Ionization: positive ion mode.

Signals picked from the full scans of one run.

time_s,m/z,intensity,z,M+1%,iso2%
913,244.891,1.9e1,-,-,-
913,551.538,1.8e1,-,-,-
913,614.566,1.5e1,-,-,-
913,600.535,1.4e1,-,-,-
913,561.525,1.0e1,-,-,-
913,485.291,3.6e1,-,-,-
913,508.485,2.9e1,-,-,-
913,602.559,2.4e1,-,-,-
913,591.264,2.3e1,-,-,-
913,244.884,1.1e1,-,-,-
913,454.448,1.1e1,-,-,-
913,136.026,9.1e0,-,-,-
914,592.572,3.0e1,-,-,-
914,138.985,2.9e1,-,-,-
914,528.541,1.4e1,-,-,-
914,576.552,3.2e1,-,-,-
914,578.559,3.0e1,-,-,-
914,482.470,2.8e1,-,-,-
914,117.964,2.3e1,-,-,-
914,586.533,2.0e1,-,-,-
914,630.583,1.7e1,-,-,-
914,113.519,1.5e1,-,-,-
914,308.297,1.3e1,-,-,-
915,604.585,3.0e1,-,-,-
915,560.521,2.6e1,-,-,-
915,313.904,1.8e1,-,-,-
915,480.445,1.7e1,-,-,-
915,102.131,1.4e1,-,-,-
915,101.965,1.3e1,-,-,-
915,145.959,4.9e1,-,-,-
915,562.542,2.7e1,-,-,-
915,667.655,1.5e1,-,-,-
915,167.991,1.4e1,-,-,-
915,185.993,8.1e0,-,-,-
916,142.992,3.5e1,-,-,-
916,622.610,2.9e1,-,-,-
916,114.017,2.5e1,-,-,-
916,698.664,9.5e0,-,-,-
916,149.032,9.1e0,-,-,-
916,726.692,8.1e0,-,-,-
916,110.021,2.0e1,-,-,-
916,629.559,1.5e1,-,-,-
916,113.966,1.3e1,-,-,-
916,110.955,8.5e0,-,-,-
917,540.551,3.2e1,-,-,-
917,618.586,3.0e1,-,-,-
917,646.615,2.3e1,-,-,-
917,577.545,2.0e1,-,-,-
917,157.085,8.1e0,-,-,-
917,371.106,4.8e1,-,-,-
917,566.568,4.1e1,-,-,-
917,582.215,3.7e1,-,-,-
917,543.213,2.2e1,-,-,-
917,256.920,2.1e1,-,-,-
917,560.135,1.8e1,-,-,-
917,691.663,1.7e1,-,-,-
917,125.977,8.1e0,-,-,-
918,522.504,3.5e1,-,-,-
918,595.280,3.4e1,-,-,-
918,314.280,2.7e1,-,-,-
918,592.266,2.7e1,-,-,-
918,449.268,2.5e1,-,-,-
918,156.993,1.6e1,-,-,-
918,535.503,1.5e1,-,-,-
918,527.529,1.2e1,-,-,-
918,706.734,9.1e0,-,-,-
918,467.277,3.4e1,-,-,-
918,284.909,3.0e1,-,-,-
918,666.673,1.7e1,-,-,-
918,692.690,1.5e1,-,-,-
919,550.528,3.7e1,-,-,-
919,560.522,3.2e1,-,-,-
919,508.484,3.1e1,-,-,-
919,608.610,2.9e1,-,-,-
919,447.251,1.0e1,-,-,-
919,124.089,8.1e0,-,-,-
919,620.619,3.6e1,-,-,-
919,485.292,3.3e1,-,-,-
919,338.341,2.8e1,-,-,-
919,497.495,1.6e1,-,-,-
919,314.913,9.1e0,-,-,-
920,467.285,2.6e1,-,-,-
920,468.281,7.1e0,-,-,-
920,112.641,7.1e0,-,-,-
920,546.506,2.5e1,1,40,-
920,596.614,2.3e1,-,-,-
920,659.611,1.5e1,-,-,-
920,927.241,1.2e1,-,-,-
921,646.621,3.1e1,-,-,-
921,270.285,2.7e1,-,-,-
921,539.535,2.1e1,-,-,-
921,674.659,2.0e1,-,-,-
921,525.510,1.8e1,-,-,-
921,100.960,1.7e1,-,-,-
921,511.506,1.6e1,-,-,-
921,580.202,1.4e1,-,-,-
921,718.706,1.1e1,-,-,-
921,606.592,3.0e1,-,-,-
921,664.655,2.1e1,-,-,-
921,102.507,1.5e1,-,-,-
